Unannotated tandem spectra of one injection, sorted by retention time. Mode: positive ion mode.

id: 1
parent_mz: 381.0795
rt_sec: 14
moz: [201.015, 203.053, 204.057, 219.028, 381.081]
height: [7, 38, 5, 12, 100]

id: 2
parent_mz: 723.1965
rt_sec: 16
moz: [381.078, 382.083, 383.078]
height: [100, 19, 14]

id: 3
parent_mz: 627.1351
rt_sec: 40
moz: [139.039, 140.041, 151.038, 163.038, 205.050, 257.043, 275.054, 287.057, 289.070, 417.094, 423.076, 479.996, 542.009, 560.011, 573.105, 623.032, 624.033, 625.032]
height: [95, 8, 8, 13, 7, 6, 6, 7, 12, 7, 6, 8, 11, 7, 8, 9, 100, 12]

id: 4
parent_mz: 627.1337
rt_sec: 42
moz: [139.037, 140.042, 151.035, 163.039, 175.116, 179.033, 205.050, 259.059, 287.050, 289.071, 290.072, 417.957, 477.989, 542.016, 560.024, 623.031, 624.034, 625.033]
height: [29, 9, 4, 12, 4, 4, 4, 4, 5, 7, 4, 3, 5, 7, 6, 7, 100, 7]

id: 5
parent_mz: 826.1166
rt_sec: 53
moz: [188.070, 189.073, 205.096, 622.028, 623.031, 624.030]
height: [28, 6, 12, 100, 17, 3]

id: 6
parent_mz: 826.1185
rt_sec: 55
moz: [146.059, 188.070, 189.071, 205.096, 540.006, 622.029, 623.031]
height: [3, 27, 4, 11, 2, 100, 16]

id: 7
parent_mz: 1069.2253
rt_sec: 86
moz: [139.039, 140.042, 151.039, 153.018, 163.039, 181.049, 275.054, 277.068, 287.056, 307.080, 329.064, 425.086, 437.085, 449.087, 455.096, 467.096, 575.118, 593.127]
height: [100, 6, 8, 24, 35, 6, 15, 10, 8, 22, 6, 18, 13, 7, 13, 13, 13, 12]

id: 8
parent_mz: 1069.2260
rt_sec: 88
moz: [139.039, 140.041, 151.039, 153.017, 163.039, 181.050, 261.038, 275.055, 277.070, 287.054, 307.081, 425.086, 437.088, 449.088, 455.098, 467.097, 575.116, 593.129]
height: [100, 9, 7, 26, 34, 8, 6, 11, 8, 8, 29, 20, 17, 10, 18, 13, 12, 11]

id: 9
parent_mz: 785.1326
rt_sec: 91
moz: [139.039, 153.020, 297.034, 339.049, 445.157, 477.084, 478.074, 509.079, 511.056, 587.116, 615.104, 647.101, 648.107, 785.133]
height: [25, 4, 5, 4, 5, 9, 6, 4, 5, 4, 9, 23, 10, 100]

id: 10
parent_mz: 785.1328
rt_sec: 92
moz: [139.036, 153.015, 163.035, 275.053, 287.052, 425.088, 477.079, 509.073, 587.115, 615.115, 616.107, 647.097, 648.106, 649.088, 783.117, 785.133]
height: [19, 4, 5, 4, 5, 5, 12, 6, 5, 10, 7, 26, 7, 4, 6, 100]

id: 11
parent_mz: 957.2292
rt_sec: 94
moz: [139.039, 140.044, 153.020, 163.037, 195.087, 196.091, 261.043, 275.056, 301.073, 333.059, 425.093, 437.079, 455.096, 575.109, 593.111]
height: [42, 6, 14, 22, 100, 8, 7, 7, 9, 6, 12, 6, 7, 7, 6]

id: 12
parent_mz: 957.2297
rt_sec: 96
moz: [139.038, 153.017, 163.039, 181.051, 195.088, 196.088, 275.058, 333.059, 334.065, 437.088, 449.091, 575.127]
height: [12, 10, 10, 4, 100, 9, 7, 10, 5, 4, 7, 4]

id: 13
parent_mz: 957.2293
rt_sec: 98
moz: [138.069, 139.041, 153.015, 163.038, 181.050, 195.087, 196.091, 333.062]
height: [4, 6, 6, 5, 4, 100, 10, 14]

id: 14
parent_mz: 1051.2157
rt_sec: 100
moz: [123.043, 139.039, 140.042, 147.043, 153.018, 163.038, 165.054, 181.050, 207.068, 249.077, 273.074, 277.072, 291.086, 292.092, 333.060, 334.071, 425.094, 467.092]
height: [21, 75, 9, 6, 9, 14, 23, 8, 4, 6, 9, 4, 100, 18, 33, 7, 5, 5]

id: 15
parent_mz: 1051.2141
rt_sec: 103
moz: [123.043, 139.038, 140.046, 151.038, 153.019, 163.038, 165.052, 166.056, 181.047, 207.064, 249.076, 291.086, 292.088, 333.059, 334.063, 425.084, 575.111, 593.126]
height: [13, 76, 6, 5, 12, 20, 16, 6, 7, 6, 5, 100, 18, 21, 6, 5, 7, 5]

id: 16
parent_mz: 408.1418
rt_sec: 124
moz: [144.035, 153.043, 166.045, 175.049, 194.079, 195.057, 195.086, 204.062, 210.076, 217.069, 223.066, 232.072, 235.078, 241.077, 269.056, 273.051, 287.066, 320.107]
height: [13, 13, 20, 17, 12, 7, 15, 26, 7, 45, 12, 100, 8, 94, 10, 7, 13, 32]

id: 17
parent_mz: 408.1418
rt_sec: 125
moz: [144.037, 153.042, 166.044, 175.050, 194.079, 195.057, 195.086, 204.062, 210.077, 217.069, 223.067, 232.072, 235.079, 241.077, 269.055, 273.049, 287.065, 320.106]
height: [14, 14, 24, 16, 10, 8, 12, 22, 9, 47, 13, 98, 11, 100, 10, 10, 15, 32]

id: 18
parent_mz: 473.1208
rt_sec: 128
moz: [84.960, 102.968, 163.039, 195.087, 269.058, 279.038, 295.036, 297.051, 298.053, 315.062, 316.064, 317.067]
height: [40, 8, 6, 14, 4, 19, 4, 80, 6, 100, 13, 6]

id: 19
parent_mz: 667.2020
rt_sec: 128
moz: [84.960, 195.086, 279.039, 297.050, 298.051, 315.061, 316.064, 317.062, 473.119]
height: [6, 3, 15, 63, 8, 100, 12, 2, 5]

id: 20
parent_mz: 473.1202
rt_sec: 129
moz: [84.960, 102.971, 120.980, 195.089, 232.068, 269.060, 279.040, 283.065, 297.050, 298.051, 301.075, 315.060, 316.065]
height: [57, 4, 6, 12, 3, 4, 19, 4, 67, 8, 3, 100, 8]

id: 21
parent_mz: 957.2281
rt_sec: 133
moz: [127.034, 138.065, 139.038, 153.020, 163.038, 195.087, 196.089, 263.055, 275.053, 277.065, 287.053, 305.060, 317.060, 425.083, 443.103]
height: [10, 8, 18, 8, 7, 100, 14, 8, 6, 5, 11, 12, 5, 8, 8]

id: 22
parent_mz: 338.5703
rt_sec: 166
moz: [91.054, 119.049, 120.052, 147.043, 148.046, 247.062]
height: [11, 22, 5, 100, 9, 9]

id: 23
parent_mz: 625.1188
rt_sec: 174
moz: [139.038, 277.034, 393.970, 413.977, 455.987, 475.992, 477.988, 540.006, 558.017, 622.029, 623.032]
height: [5, 3, 3, 2, 2, 2, 4, 13, 4, 100, 20]

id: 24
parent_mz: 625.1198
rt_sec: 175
moz: [139.039, 277.034, 393.971, 413.977, 415.973, 455.988, 475.994, 477.990, 540.006, 558.017, 622.029, 623.032]
height: [7, 3, 3, 2, 2, 3, 3, 5, 14, 5, 100, 21]

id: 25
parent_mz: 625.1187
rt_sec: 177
moz: [393.969, 455.989, 475.993, 477.990, 540.006, 558.017, 622.029, 623.032]
height: [3, 2, 3, 5, 13, 5, 100, 20]

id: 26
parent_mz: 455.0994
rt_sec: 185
moz: [123.044, 139.039, 140.042, 147.046, 153.023, 163.038, 197.014, 209.012, 227.020, 243.064, 244.068, 245.035, 273.075, 303.052, 328.069, 329.032, 347.042, 365.054]
height: [11, 100, 6, 4, 4, 5, 6, 7, 7, 5, 6, 8, 6, 7, 5, 8, 17, 19]

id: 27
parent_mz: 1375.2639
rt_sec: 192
moz: [139.038, 140.042, 151.038, 153.018, 163.040, 181.049, 289.070, 290.074, 307.081, 333.061, 459.092, 460.095, 575.119]
height: [100, 7, 23, 10, 3, 2, 37, 6, 9, 4, 34, 8, 2]

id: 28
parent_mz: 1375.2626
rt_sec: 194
moz: [139.039, 140.042, 151.038, 153.018, 163.040, 275.054, 277.070, 289.069, 290.073, 307.081, 333.060, 437.086, 459.092, 460.094, 467.097, 575.116, 607.107, 619.108]
height: [100, 7, 21, 25, 8, 6, 10, 29, 5, 7, 15, 8, 31, 7, 6, 9, 5, 6]

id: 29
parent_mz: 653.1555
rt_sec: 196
moz: [138.070, 139.038, 140.042, 153.017, 163.039, 165.014, 195.087, 196.091, 287.055, 289.068, 303.051]
height: [3, 24, 7, 6, 5, 4, 100, 11, 5, 3, 4]

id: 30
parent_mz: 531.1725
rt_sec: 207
moz: [139.038, 153.015, 191.032, 254.092, 311.114, 312.116, 313.123, 329.063, 339.108, 357.117]
height: [11, 7, 11, 11, 100, 28, 6, 9, 6, 19]

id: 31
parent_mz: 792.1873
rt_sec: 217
moz: [139.038, 145.049, 153.017, 303.050, 304.049, 325.056, 331.099, 365.074, 383.087, 406.080, 407.085, 437.103, 449.097, 493.152, 494.156, 509.118, 510.123, 511.117]
height: [14, 7, 9, 69, 6, 11, 5, 5, 10, 5, 5, 5, 8, 100, 7, 28, 9, 5]

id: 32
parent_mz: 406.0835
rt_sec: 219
moz: [116.986, 153.018, 158.995, 161.009, 170.997, 177.006, 200.999, 219.017, 237.028, 238.028, 261.031, 303.050, 304.054, 305.054, 359.008, 377.020, 378.025, 395.026]
height: [4, 7, 5, 4, 5, 5, 6, 9, 22, 4, 4, 100, 15, 6, 4, 14, 6, 15]

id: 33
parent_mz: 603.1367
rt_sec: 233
moz: [123.044, 139.039, 140.048, 147.047, 153.015, 261.039, 273.041, 274.041, 287.057, 365.062, 366.071, 411.071, 435.100]
height: [6, 100, 11, 5, 13, 10, 28, 5, 23, 22, 15, 10, 8]

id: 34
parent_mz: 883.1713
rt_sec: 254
moz: [123.043, 139.040, 147.044, 153.018, 163.039, 179.034, 247.060, 271.060, 275.055, 283.057, 287.054, 289.070, 295.055, 331.044, 409.090, 417.094, 421.089, 441.078]
height: [31, 29, 13, 100, 10, 12, 38, 72, 13, 10, 9, 12, 21, 25, 20, 9, 16, 8]

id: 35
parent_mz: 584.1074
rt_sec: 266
moz: [137.060, 139.038, 140.043, 153.022, 181.048, 335.036, 357.136, 363.037, 381.038, 387.146, 427.103, 465.051, 483.059, 484.059, 501.078, 502.072, 565.136, 566.132]
height: [9, 100, 10, 4, 4, 4, 4, 3, 4, 4, 6, 9, 22, 6, 9, 4, 7, 4]

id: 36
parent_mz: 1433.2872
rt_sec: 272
moz: [139.038, 153.018, 163.038, 277.071, 283.060, 333.060, 379.081, 391.081, 409.092, 410.096, 427.103, 441.082, 529.113, 547.123, 561.104, 579.114, 580.117, 717.146]
height: [100, 14, 11, 12, 12, 11, 28, 18, 45, 11, 7, 17, 13, 12, 11, 93, 28, 8]

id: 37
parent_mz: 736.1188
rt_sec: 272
moz: [139.039, 140.041, 153.018, 163.040, 241.088, 391.080, 409.091, 447.044, 465.056, 479.026, 483.058, 575.081, 601.095, 602.102, 603.084, 617.057, 621.092, 635.075]
height: [100, 12, 12, 6, 6, 7, 7, 5, 11, 5, 9, 5, 20, 8, 13, 10, 8, 6]

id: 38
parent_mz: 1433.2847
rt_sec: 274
moz: [139.039, 153.017, 163.038, 277.070, 283.061, 333.061, 379.081, 380.086, 391.080, 409.091, 410.097, 441.083, 529.111, 547.124, 561.104, 579.115, 580.117, 717.144]
height: [100, 13, 10, 12, 8, 13, 28, 7, 18, 43, 8, 11, 10, 12, 9, 82, 27, 7]

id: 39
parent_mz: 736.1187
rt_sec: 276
moz: [139.038, 140.038, 151.040, 153.020, 163.037, 333.061, 367.079, 409.089, 447.034, 465.056, 483.059, 541.118, 579.120, 601.094, 603.076, 617.060, 621.095, 635.072]
height: [100, 6, 10, 28, 10, 9, 7, 8, 6, 9, 13, 11, 6, 16, 9, 17, 8, 6]

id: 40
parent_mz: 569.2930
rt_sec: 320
moz: [407.233, 457.205, 471.217, 569.292]
height: [4, 5, 9, 100]

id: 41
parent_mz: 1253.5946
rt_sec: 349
moz: [163.062, 211.147, 319.098, 339.090, 343.066, 401.319, 407.326, 419.331, 435.326, 437.342, 438.351, 625.154, 637.408, 638.408, 639.175, 640.178, 673.143, 1253.600]
height: [11, 5, 10, 6, 19, 5, 7, 16, 6, 11, 5, 5, 13, 10, 100, 22, 7, 71]

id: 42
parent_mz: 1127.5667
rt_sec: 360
moz: [83.049, 141.018, 159.028, 163.060, 201.127, 211.147, 259.079, 339.093, 401.322, 407.331, 419.330, 420.333, 437.341, 479.350, 489.374, 490.376, 507.383, 508.386]
height: [27, 39, 30, 90, 27, 42, 24, 22, 27, 45, 100, 46, 59, 26, 61, 26, 60, 27]

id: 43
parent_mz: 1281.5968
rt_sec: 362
moz: [131.049, 141.017, 163.060, 191.178, 211.149, 305.084, 343.060, 407.330, 419.330, 420.335, 437.342, 438.346, 479.352, 497.361, 625.157, 626.162, 679.416, 1281.592]
height: [35, 16, 33, 17, 16, 25, 18, 33, 69, 22, 50, 16, 23, 25, 100, 16, 23, 31]

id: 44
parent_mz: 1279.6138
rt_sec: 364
moz: [131.048, 141.020, 147.066, 163.060, 229.160, 279.107, 389.322, 401.319, 407.332, 419.331, 420.336, 437.341, 438.346, 455.353, 479.351, 497.362, 537.371, 625.158]
height: [54, 19, 30, 52, 24, 21, 23, 20, 52, 90, 33, 100, 35, 22, 38, 46, 20, 29]

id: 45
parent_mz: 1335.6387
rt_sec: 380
moz: [131.049, 147.065, 163.059, 191.179, 245.154, 263.165, 405.312, 417.316, 418.321, 423.323, 435.326, 436.330, 453.336, 454.341, 553.391, 583.379, 601.391, 625.156]
height: [34, 21, 31, 32, 42, 41, 36, 67, 23, 21, 100, 39, 77, 25, 24, 24, 30, 18]

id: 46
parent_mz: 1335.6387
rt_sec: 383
moz: [131.049, 147.065, 163.060, 245.155, 263.163, 277.105, 405.318, 417.315, 418.318, 435.325, 436.328, 453.337, 454.336, 471.350, 583.377, 584.383, 601.386, 602.391]
height: [51, 23, 51, 22, 31, 24, 25, 83, 23, 100, 27, 97, 25, 28, 45, 21, 31, 23]

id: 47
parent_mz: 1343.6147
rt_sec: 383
moz: [131.049, 163.059, 245.152, 305.085, 339.093, 343.060, 419.329, 435.326, 437.336, 453.333, 625.157, 626.163, 627.166, 639.167, 659.134, 741.436, 742.439, 1343.601]
height: [8, 9, 13, 15, 8, 13, 10, 26, 8, 12, 100, 33, 8, 8, 9, 24, 21, 72]

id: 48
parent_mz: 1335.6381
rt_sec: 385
moz: [131.049, 163.060, 191.179, 245.153, 263.164, 405.318, 407.331, 417.315, 418.314, 423.326, 435.325, 436.331, 437.336, 453.339, 454.342, 471.346, 583.382, 601.388]
height: [37, 32, 16, 43, 21, 29, 17, 47, 15, 13, 100, 36, 14, 70, 18, 14, 21, 37]

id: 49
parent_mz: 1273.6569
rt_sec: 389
moz: [147.065, 163.060, 229.158, 279.109, 321.082, 339.091, 401.322, 407.331, 419.332, 420.334, 437.342, 438.345, 489.375, 507.382, 521.400, 539.411, 540.416, 625.157]
height: [44, 75, 28, 24, 24, 32, 34, 76, 100, 30, 99, 34, 50, 32, 30, 31, 23, 22]

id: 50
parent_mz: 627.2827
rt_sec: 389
moz: [310.177, 507.238, 508.240, 542.014, 567.258, 568.261, 624.035, 625.035, 627.283]
height: [2, 3, 3, 5, 11, 8, 20, 3, 100]

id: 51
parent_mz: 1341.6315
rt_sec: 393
moz: [105.035, 131.049, 163.060, 305.084, 319.102, 343.063, 407.331, 419.331, 420.339, 437.341, 511.361, 529.368, 585.390, 625.158, 639.175, 640.180, 725.440, 1341.636]
height: [18, 29, 18, 16, 19, 26, 33, 60, 18, 56, 17, 17, 22, 36, 100, 23, 26, 50]

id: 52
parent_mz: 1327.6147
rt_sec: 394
moz: [131.049, 163.060, 229.158, 339.093, 343.066, 389.323, 407.332, 408.333, 419.332, 420.336, 437.341, 511.361, 567.386, 585.397, 625.158, 626.160, 725.435, 1327.609]
height: [16, 30, 13, 22, 14, 13, 22, 12, 48, 15, 35, 15, 13, 12, 100, 27, 16, 54]

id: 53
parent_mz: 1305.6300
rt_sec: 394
moz: [131.048, 163.060, 211.149, 321.081, 339.091, 401.317, 407.335, 419.331, 420.335, 425.344, 437.341, 438.343, 455.352, 489.375, 507.385, 519.379, 567.384, 585.400]
height: [32, 65, 17, 24, 26, 18, 65, 100, 34, 25, 75, 30, 20, 19, 19, 17, 18, 30]

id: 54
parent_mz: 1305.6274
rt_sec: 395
moz: [131.048, 163.060, 191.176, 211.148, 229.158, 309.081, 321.080, 339.092, 407.332, 419.330, 420.336, 425.341, 437.341, 438.347, 455.353, 489.372, 567.386, 585.397]
height: [31, 78, 26, 18, 28, 22, 21, 56, 44, 84, 32, 23, 100, 23, 21, 20, 21, 43]

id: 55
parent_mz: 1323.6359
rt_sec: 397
moz: [131.049, 163.062, 191.180, 305.085, 343.064, 389.316, 407.333, 408.336, 419.330, 420.337, 437.338, 438.344, 489.376, 625.158, 626.162, 627.168, 721.465, 1323.638]
height: [12, 16, 7, 11, 18, 6, 22, 6, 22, 8, 23, 8, 9, 100, 24, 8, 9, 54]

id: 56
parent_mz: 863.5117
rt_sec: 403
moz: [184.072, 535.294, 551.281, 567.283, 569.290, 859.484, 860.491, 861.495, 863.513]
height: [10, 5, 3, 4, 6, 6, 6, 75, 100]

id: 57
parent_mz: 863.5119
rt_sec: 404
moz: [184.074, 333.157, 535.284, 536.286, 569.276, 859.479, 860.481, 861.497, 863.514]
height: [8, 3, 6, 3, 3, 10, 12, 100, 66]

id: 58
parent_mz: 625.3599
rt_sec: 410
moz: [331.953, 393.970, 413.976, 415.972, 455.986, 475.995, 477.989, 540.006, 541.009, 558.017, 622.029, 623.030]
height: [2, 3, 3, 2, 3, 3, 6, 13, 3, 4, 100, 26]

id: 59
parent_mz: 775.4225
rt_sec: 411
moz: [184.076, 333.200, 465.212, 551.286, 773.406, 775.424]
height: [4, 4, 7, 10, 13, 100]

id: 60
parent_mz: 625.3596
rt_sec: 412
moz: [393.971, 455.989, 475.996, 477.989, 540.006, 541.010, 558.017, 622.029, 623.032]
height: [3, 3, 4, 6, 12, 2, 4, 100, 24]

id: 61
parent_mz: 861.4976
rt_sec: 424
moz: [184.072, 283.013, 551.280, 858.494, 859.489, 861.496]
height: [16, 5, 6, 9, 23, 100]

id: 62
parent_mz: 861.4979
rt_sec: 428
moz: [184.072, 551.240, 551.284, 552.286, 857.471, 858.449, 859.484, 861.497]
height: [4, 2, 9, 3, 1, 1, 8, 100]

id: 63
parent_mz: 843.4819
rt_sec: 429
moz: [147.117, 184.074, 535.289, 549.272, 843.487]
height: [4, 48, 7, 8, 100]

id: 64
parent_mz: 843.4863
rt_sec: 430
moz: [184.074, 259.199, 535.286, 549.265, 550.278, 843.487]
height: [42, 3, 6, 5, 3, 100]

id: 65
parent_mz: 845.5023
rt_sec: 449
moz: [184.073, 273.187, 313.275, 535.295, 551.285, 585.445, 603.466, 843.481, 845.505]
height: [26, 4, 9, 8, 3, 4, 4, 13, 100]

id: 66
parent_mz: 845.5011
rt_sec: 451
moz: [184.073, 291.198, 313.270, 314.276, 333.204, 335.264, 365.233, 535.282, 551.279, 585.452, 586.465, 842.470, 843.488, 845.502]
height: [9, 2, 8, 2, 2, 2, 4, 3, 3, 6, 3, 2, 11, 100]

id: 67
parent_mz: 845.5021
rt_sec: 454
moz: [149.094, 184.073, 291.194, 313.271, 333.204, 365.235, 535.291, 536.289, 551.281, 552.279, 586.459, 603.451, 842.472, 843.410, 843.485, 845.504]
height: [1, 5, 2, 3, 1, 3, 7, 2, 3, 2, 1, 1, 1, 1, 8, 100]

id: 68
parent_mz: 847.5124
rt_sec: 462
moz: [184.074, 239.235, 273.186, 275.201, 293.210, 313.271, 314.274, 365.228, 367.249, 519.295, 589.476, 604.462, 605.489, 667.458, 843.484, 844.494, 845.498, 847.517]
height: [8, 5, 7, 14, 4, 20, 6, 6, 5, 12, 5, 4, 5, 5, 10, 18, 52, 100]

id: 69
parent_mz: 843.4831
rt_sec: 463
moz: [184.073, 273.187, 291.202, 313.272, 335.263, 365.231, 519.294, 535.287, 569.301, 603.462, 605.488, 841.466, 843.484]
height: [33, 16, 9, 30, 9, 8, 18, 9, 8, 17, 8, 11, 100]

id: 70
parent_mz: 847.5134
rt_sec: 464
moz: [184.073, 189.111, 273.187, 275.201, 313.275, 314.268, 365.234, 367.246, 368.258, 519.291, 589.474, 603.469, 604.466, 605.489, 843.483, 844.493, 845.501, 847.515]
height: [15, 4, 9, 22, 27, 5, 9, 8, 4, 13, 4, 5, 4, 7, 10, 22, 79, 100]

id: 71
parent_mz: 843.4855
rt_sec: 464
moz: [184.075, 273.186, 291.200, 313.276, 349.235, 365.237, 519.292, 520.290, 567.288, 569.297, 603.458, 841.470, 843.490]
height: [18, 14, 9, 21, 9, 11, 16, 9, 12, 10, 16, 13, 100]

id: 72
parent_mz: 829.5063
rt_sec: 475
moz: [184.073, 313.274, 535.287, 645.470, 826.522, 829.508]
height: [28, 7, 13, 8, 6, 100]

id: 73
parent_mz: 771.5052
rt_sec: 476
moz: [95.085, 183.114, 184.077, 351.279, 517.408, 535.416, 591.441, 593.454, 609.450, 610.453, 611.461, 771.509]
height: [4, 4, 4, 3, 5, 4, 6, 4, 100, 59, 10, 25]

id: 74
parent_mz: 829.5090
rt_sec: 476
moz: [184.072, 535.289, 536.294, 645.473, 769.456, 827.513, 829.507]
height: [17, 9, 5, 2, 2, 2, 100]

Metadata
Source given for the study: food metagenome
Mass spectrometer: maXis
Sample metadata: extract: ethanol; method: C18 reversed-phase UHPLC, maXis Impact, positive mode; material: Black tea
Dataset: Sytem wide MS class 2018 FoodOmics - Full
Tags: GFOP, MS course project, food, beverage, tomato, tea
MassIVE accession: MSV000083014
